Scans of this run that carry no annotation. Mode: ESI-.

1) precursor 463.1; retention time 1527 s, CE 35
<mz>445.1 417.2 390.8 372.9 323.1 283.0 209.1 163.0 160.8</mz>
<intensity>3.3 100.0 3.7 5.8 7.0 3.1 10.8 4.5 3.5</intensity>

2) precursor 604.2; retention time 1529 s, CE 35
<mz>587.4 586.2 570.3 569.3 489.3 488.4 472.3 471.3 470.4 455.1 374.2</mz>
<intensity>12.8 3.8 7.3 4.0 100.0 42.2 3.7 3.8 6.5 6.6 4.8</intensity>

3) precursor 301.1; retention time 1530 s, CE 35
<mz>283.1 269.1 256.9 223.2 208.9 199.1 181.0 161.0 159.0 151.0 139.0 124.0 113.0 100.9</mz>
<intensity>6.0 5.2 6.6 8.1 5.4 4.5 14.3 100.0 21.2 4.3 79.7 8.3 16.6 11.0</intensity>

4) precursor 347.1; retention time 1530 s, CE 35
<mz>329.2 301.2</mz>
<intensity>3.3 100.0</intensity>

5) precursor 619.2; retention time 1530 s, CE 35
<mz>600.9 600.3 589.8 588.6 582.0 573.2 552.0 534.9 528.7 482.9 419.2</mz>
<intensity>7.8 5.2 10.7 4.2 11.1 100.0 3.3 3.3 14.3 4.8 5.6</intensity>

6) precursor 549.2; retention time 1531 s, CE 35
<mz>527.8 526.0 513.0 504.9 503.3 502.2 499.4 477.3 458.5 442.7 428.5 341.0 297.4</mz>
<intensity>6.1 7.5 4.9 4.3 100.0 11.3 5.8 4.4 4.1 5.2 4.2 5.2 4.7</intensity>

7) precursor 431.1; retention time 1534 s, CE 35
<mz>401.0 387.4 385.1 371.1 341.2 311.1 305.2 266.2 252.9 251.1 189.2 178.9 161.1 143.1</mz>
<intensity>10.2 36.2 17.6 16.2 16.4 28.7 100.0 16.8 11.5 45.6 10.2 21.1 33.3 7.5</intensity>

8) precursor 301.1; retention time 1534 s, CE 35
<mz>283.1 282.4 257.2 255.3 233.1 229.2 223.1 209.0 181.1 161.0 158.9 138.9 112.9 100.9</mz>
<intensity>14.0 8.4 9.6 9.4 24.4 8.5 19.0 14.5 15.2 100.0 7.9 87.5 16.5 19.0</intensity>

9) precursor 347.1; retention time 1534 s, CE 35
<mz>301.2 256.9 160.9</mz>
<intensity>100.0 3.4 3.5</intensity>

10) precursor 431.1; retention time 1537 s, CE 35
<mz>413.1 394.8 388.1 386.1 385.0 371.1 341.2 324.5 306.2 305.2 280.1 277.3 251.1 179.1</mz>
<intensity>13.0 10.2 15.0 24.9 12.3 20.7 36.8 10.8 11.3 100.0 14.1 17.5 35.8 75.4</intensity>

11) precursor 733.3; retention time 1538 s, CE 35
<mz>715.3 703.4 689.4 671.3 659.4 604.3 586.4 574.3 560.3 542.4 530.4 517.0 455.3</mz>
<intensity>21.6 22.4 86.2 12.5 6.0 100.0 4.1 8.3 51.2 18.6 4.5 4.0 3.1</intensity>

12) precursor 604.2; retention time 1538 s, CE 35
<mz>587.4 586.5 570.5 569.2 490.3 489.3 488.4 472.3 471.4</mz>
<intensity>7.2 3.6 7.8 5.2 32.1 100.0 36.6 4.3 4.2</intensity>

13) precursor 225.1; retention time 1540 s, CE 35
<mz>207.1 205.2 181.1 178.9</mz>
<intensity>4.4 3.7 7.5 100.0</intensity>

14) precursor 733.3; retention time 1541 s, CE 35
<mz>715.3 703.3 689.3 687.5 671.1 658.9 604.3 586.4 574.5 560.2 547.3 542.4 530.4 512.4</mz>
<intensity>23.1 26.1 97.6 5.2 14.1 5.3 100.0 11.4 5.0 69.4 7.0 14.3 10.1 9.6</intensity>

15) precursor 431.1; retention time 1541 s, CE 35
<mz>412.9 396.0 395.1 394.0 389.3 386.9 385.0 341.2 305.1 277.3 253.1 251.0 233.2 179.0</mz>
<intensity>27.4 18.5 20.4 19.3 22.4 19.7 16.3 29.5 100.0 17.5 21.7 95.0 15.6 98.7</intensity>

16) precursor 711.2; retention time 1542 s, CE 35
<mz>702.1 693.8 681.3 680.5 665.1 637.5 621.3 590.9 553.3 548.8 491.0 432.3 350.2</mz>
<intensity>53.9 100.0 15.4 54.2 81.2 68.7 37.9 15.9 19.6 35.0 19.8 14.1 16.6</intensity>

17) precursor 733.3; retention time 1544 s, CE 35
<mz>715.2 703.5 697.1 695.5 689.3 671.5 659.3 604.3 586.1 574.7 560.9 560.2 542.3 535.3</mz>
<intensity>32.2 23.5 4.2 4.3 84.7 9.9 5.1 100.0 11.6 6.2 4.4 58.8 4.8 4.2</intensity>

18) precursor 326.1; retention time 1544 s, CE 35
<mz>308.2 290.1 284.4 282.0 278.1 266.0 264.1 254.2 248.2 236.0 206.0 164.1</mz>
<intensity>33.4 5.5 3.8 7.1 66.3 12.1 6.4 6.4 4.3 100.0 17.0 45.7</intensity>

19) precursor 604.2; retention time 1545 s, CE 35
<mz>588.3 587.4 586.4 570.3 569.2 490.4 489.3 488.4 471.5 455.2</mz>
<intensity>4.3 9.1 3.5 5.3 6.5 25.4 100.0 28.9 4.8 3.9</intensity>

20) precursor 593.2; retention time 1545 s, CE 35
<mz>583.9 575.0 572.0 547.9 546.9 519.2 514.4 503.1 467.5 466.8 439.0 412.9 340.9 179.1</mz>
<intensity>96.8 46.5 50.0 88.6 100.0 78.0 84.4 64.4 34.4 51.1 76.0 44.3 58.0 49.1</intensity>

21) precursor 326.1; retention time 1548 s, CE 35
<mz>308.2 287.8 281.9 278.0 254.0 236.1 206.2 164.0 100.8</mz>
<intensity>26.0 4.4 6.3 77.6 3.7 100.0 3.5 34.7 6.1</intensity>

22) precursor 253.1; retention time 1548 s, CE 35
<mz>235.1 234.3 223.1 217.2 209.0 207.1 196.6 191.0 178.8 163.1 119.0 93.9 89.0 87.0</mz>
<intensity>21.0 4.9 5.6 3.8 16.0 100.0 6.0 7.3 22.5 7.0 8.8 5.0 7.1 10.4</intensity>

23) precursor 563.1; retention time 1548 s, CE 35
<mz>527.0 521.2 520.2 517.1 514.8 502.3 451.1 433.1 408.0 383.3 323.9 323.2 310.0 225.0</mz>
<intensity>6.7 7.8 18.6 17.0 4.6 6.4 100.0 11.1 4.0 8.4 4.1 33.7 6.2 6.8</intensity>

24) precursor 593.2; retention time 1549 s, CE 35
<mz>575.0 572.7 563.3 556.8 548.6 547.5 533.3 524.0 507.4 505.0 501.9 449.1 341.2 179.2</mz>
<intensity>64.2 24.0 34.9 100.0 37.8 46.3 21.0 21.7 18.5 22.7 24.3 21.3 30.4 19.3</intensity>

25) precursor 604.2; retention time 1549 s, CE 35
<mz>588.3 587.4 586.4 570.4 569.4 544.3 490.3 489.3 488.3 472.3 471.3 455.1 374.3 372.3</mz>
<intensity>6.8 7.8 5.5 4.0 3.2 3.5 35.8 100.0 39.1 9.2 5.1 4.3 3.7 3.1</intensity>

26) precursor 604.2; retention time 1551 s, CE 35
<mz>587.3 586.4 569.4 490.4 489.4 488.2 472.4 470.9</mz>
<intensity>11.4 9.3 4.9 3.5 100.0 43.6 3.5 3.9</intensity>

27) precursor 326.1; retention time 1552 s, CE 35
<mz>325.9 308.1 290.1 288.1 282.1 278.1 265.9 253.9 236.1 205.9 164.1</mz>
<intensity>4.7 8.3 9.7 3.5 10.8 100.0 4.5 3.3 83.3 14.7 27.5</intensity>

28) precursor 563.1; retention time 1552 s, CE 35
<mz>520.3 519.7 473.5 452.0 451.2 448.4 434.3 420.4 400.1 399.4 383.2 337.3 322.9 224.9</mz>
<intensity>12.7 35.0 3.7 6.2 100.0 4.0 22.4 4.2 5.5 6.4 16.8 4.2 12.4 9.4</intensity>

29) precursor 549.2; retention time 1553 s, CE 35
<mz>530.8 513.1 503.1 475.0 461.5 459.2 442.9 422.9 405.2 387.2 369.0 340.9 335.3 206.7</mz>
<intensity>8.7 11.3 100.0 11.1 12.3 6.7 31.4 4.4 5.8 4.9 10.8 22.0 4.4 4.7</intensity>

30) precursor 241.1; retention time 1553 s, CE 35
<mz>226.8 223.0 208.8 199.1 198.1 197.3 185.1 172.8 151.0 125.9 125.0</mz>
<intensity>37.4 15.7 5.2 15.5 5.6 11.1 12.4 5.2 54.9 6.5 100.0</intensity>

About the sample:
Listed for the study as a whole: food metagenome, blank sample
Mass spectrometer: LTQ-FT (Thermo Fisher Scientific)
Sample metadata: food: Bread; organism: food metagenome
Project: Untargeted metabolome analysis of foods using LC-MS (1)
